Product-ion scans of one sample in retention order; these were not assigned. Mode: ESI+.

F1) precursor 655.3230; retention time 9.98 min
655.324 Th / 56
636.334 Th / 4
506.362 Th / 4
340.164 Th / 12
339.160 Th / 100
221.140 Th / 4
210.117 Th / 4
147.087 Th / 6
105.073 Th / 10
77.038 Th / 5

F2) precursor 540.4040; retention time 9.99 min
495.341 Th / 46
482.202 Th / 46
413.301 Th / 47
413.193 Th / 46
385.172 Th / 41
338.898 Th / 72
321.135 Th / 46
264.246 Th / 61
218.164 Th / 100
196.985 Th / 43

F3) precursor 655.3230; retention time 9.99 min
655.330 Th / 82
566.367 Th / 7
517.268 Th / 12
482.258 Th / 36
406.261 Th / 7
340.173 Th / 7
339.160 Th / 100
265.110 Th / 6
187.117 Th / 6
164.918 Th / 6

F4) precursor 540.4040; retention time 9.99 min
522.408 Th / 28
458.364 Th / 49
405.267 Th / 30
373.156 Th / 31
371.169 Th / 100
352.087 Th / 37
331.182 Th / 27
258.149 Th / 27
243.129 Th / 34
169.024 Th / 27

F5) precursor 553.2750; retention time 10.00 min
523.287 Th / 15
501.412 Th / 15
238.127 Th / 62
238.115 Th / 38
227.213 Th / 20
227.201 Th / 100
204.078 Th / 15
139.035 Th / 20
138.070 Th / 38
105.069 Th / 25

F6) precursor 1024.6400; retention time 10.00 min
1008.609 Th / 61
1008.582 Th / 62
1007.599 Th / 100
1001.413 Th / 62
676.837 Th / 57
555.237 Th / 48
441.284 Th / 46
357.207 Th / 47
133.086 Th / 64
89.061 Th / 56

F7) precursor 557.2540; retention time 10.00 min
557.248 Th / 100
551.668 Th / 48
511.366 Th / 30
475.213 Th / 47
411.250 Th / 55
259.092 Th / 25
247.060 Th / 29
149.097 Th / 31
121.064 Th / 43
89.063 Th / 26

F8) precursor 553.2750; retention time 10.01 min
376.095 Th / 10
239.139 Th / 11
238.120 Th / 55
228.207 Th / 16
227.211 Th / 60
227.198 Th / 100
147.989 Th / 13
141.055 Th / 10
138.072 Th / 16
105.068 Th / 46

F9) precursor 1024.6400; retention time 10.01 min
1008.585 Th / 100
1007.587 Th / 94
1001.405 Th / 49
920.205 Th / 60
818.047 Th / 48
630.194 Th / 59
397.242 Th / 61
225.139 Th / 48
105.076 Th / 55
89.059 Th / 48

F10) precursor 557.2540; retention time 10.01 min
490.248 Th / 75
482.253 Th / 58
279.099 Th / 63
237.131 Th / 73
207.053 Th / 55
199.159 Th / 100
167.075 Th / 63
121.064 Th / 88
114.071 Th / 56
105.071 Th / 77

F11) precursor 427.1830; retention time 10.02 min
346.267 Th / 72
340.193 Th / 57
315.112 Th / 43
265.136 Th / 100
258.198 Th / 43
235.102 Th / 63
233.097 Th / 40
225.089 Th / 44
180.090 Th / 36
136.922 Th / 47

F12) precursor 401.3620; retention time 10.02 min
338.359 Th / 11
325.151 Th / 7
320.313 Th / 9
320.297 Th / 8
319.330 Th / 13
319.312 Th / 100
252.201 Th / 10
238.245 Th / 18
237.232 Th / 83
234.154 Th / 6

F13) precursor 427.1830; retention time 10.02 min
399.190 Th / 44
387.203 Th / 89
385.277 Th / 85
367.243 Th / 59
346.244 Th / 44
341.248 Th / 45
324.324 Th / 100
315.274 Th / 46
312.134 Th / 42
240.237 Th / 61

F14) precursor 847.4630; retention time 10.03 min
847.464 Th / 100
812.342 Th / 2
807.318 Th / 2
806.273 Th / 4
666.233 Th / 2
638.991 Th / 2
591.252 Th / 3
584.321 Th / 4
523.259 Th / 2
289.891 Th / 3

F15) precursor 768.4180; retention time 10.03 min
768.429 Th / 100
704.201 Th / 2
559.076 Th / 2
531.200 Th / 2
475.706 Th / 2
421.194 Th / 3
420.984 Th / 3
371.186 Th / 3
371.164 Th / 7
149.028 Th / 4

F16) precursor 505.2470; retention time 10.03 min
465.258 Th / 3
424.165 Th / 14
424.144 Th / 100
423.146 Th / 4
383.114 Th / 14
382.131 Th / 3
381.098 Th / 4
375.222 Th / 3
366.137 Th / 3
260.104 Th / 9

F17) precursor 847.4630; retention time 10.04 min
847.469 Th / 100
830.303 Th / 3
818.082 Th / 5
806.318 Th / 3
766.125 Th / 3
762.391 Th / 3
725.376 Th / 3
626.092 Th / 3
133.087 Th / 3
101.063 Th / 3

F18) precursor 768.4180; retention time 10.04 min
768.421 Th / 100
702.397 Th / 4
645.963 Th / 3
606.310 Th / 5
575.149 Th / 3
538.989 Th / 4
439.304 Th / 5
416.150 Th / 4
325.280 Th / 3
168.110 Th / 3

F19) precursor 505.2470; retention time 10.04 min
424.147 Th / 100
424.117 Th / 4
423.145 Th / 3
423.114 Th / 5
422.149 Th / 3
383.123 Th / 22
381.113 Th / 3
371.168 Th / 5
357.263 Th / 7
246.090 Th / 3

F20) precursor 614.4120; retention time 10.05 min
573.257 Th / 3
512.219 Th / 2
301.146 Th / 6
228.206 Th / 8
227.202 Th / 100
183.184 Th / 2
177.123 Th / 2
133.084 Th / 7
102.077 Th / 6
89.062 Th / 5

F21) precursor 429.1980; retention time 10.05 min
389.210 Th / 31
371.171 Th / 33
318.112 Th / 38
317.102 Th / 100
301.149 Th / 45
239.128 Th / 20
189.016 Th / 18
171.008 Th / 32
169.086 Th / 53
138.067 Th / 26

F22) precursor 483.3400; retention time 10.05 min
444.217 Th / 8
443.206 Th / 100
346.750 Th / 10
212.065 Th / 8
171.105 Th / 37
153.100 Th / 7
125.100 Th / 20
125.092 Th / 11
97.107 Th / 9
97.101 Th / 16

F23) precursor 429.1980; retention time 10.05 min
371.163 Th / 48
317.118 Th / 34
317.104 Th / 100
288.777 Th / 30
227.127 Th / 29
169.090 Th / 38
159.121 Th / 32
149.052 Th / 19
138.070 Th / 70
135.087 Th / 41

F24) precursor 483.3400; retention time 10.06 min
443.335 Th / 9
443.206 Th / 100
171.107 Th / 6
125.100 Th / 19
125.093 Th / 5
111.086 Th / 6
109.105 Th / 6
109.100 Th / 5
97.105 Th / 6
83.092 Th / 5

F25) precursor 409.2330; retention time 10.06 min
409.239 Th / 70
374.316 Th / 30
369.173 Th / 33
369.113 Th / 31
363.297 Th / 43
322.233 Th / 30
309.179 Th / 29
268.308 Th / 100
262.131 Th / 37
76.043 Th / 74

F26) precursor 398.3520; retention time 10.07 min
357.252 Th / 63
357.156 Th / 100
345.125 Th / 44
281.152 Th / 53
240.946 Th / 34
237.136 Th / 36
215.107 Th / 34
141.073 Th / 38
108.082 Th / 46
105.067 Th / 37

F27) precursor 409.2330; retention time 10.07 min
409.233 Th / 75
395.253 Th / 36
369.169 Th / 62
368.233 Th / 39
368.160 Th / 52
309.192 Th / 34
185.139 Th / 45
185.009 Th / 43
131.095 Th / 100
111.087 Th / 53

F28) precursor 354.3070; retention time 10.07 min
337.334 Th / 23
255.871 Th / 14
254.866 Th / 16
219.204 Th / 22
176.077 Th / 14
171.113 Th / 14
149.131 Th / 19
125.139 Th / 20
100.112 Th / 100
97.104 Th / 14

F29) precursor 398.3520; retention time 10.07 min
359.198 Th / 43
339.322 Th / 100
339.283 Th / 75
317.156 Th / 41
213.088 Th / 49
139.080 Th / 45
134.960 Th / 45
129.077 Th / 71
119.087 Th / 40
82.072 Th / 61

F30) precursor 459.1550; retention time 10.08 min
382.303 Th / 94
373.215 Th / 58
357.154 Th / 74
319.213 Th / 62
309.137 Th / 100
309.081 Th / 53
274.185 Th / 58
270.150 Th / 60
159.081 Th / 55
83.087 Th / 53

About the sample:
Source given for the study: cover crops
Preparation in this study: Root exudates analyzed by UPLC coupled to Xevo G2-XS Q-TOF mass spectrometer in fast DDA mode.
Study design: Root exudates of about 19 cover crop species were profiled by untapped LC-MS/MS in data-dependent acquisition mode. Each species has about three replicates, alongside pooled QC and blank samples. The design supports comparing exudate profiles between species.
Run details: material: root exudate
Title: CoverCrop RootExudates LCMS/MS DDA
Accession: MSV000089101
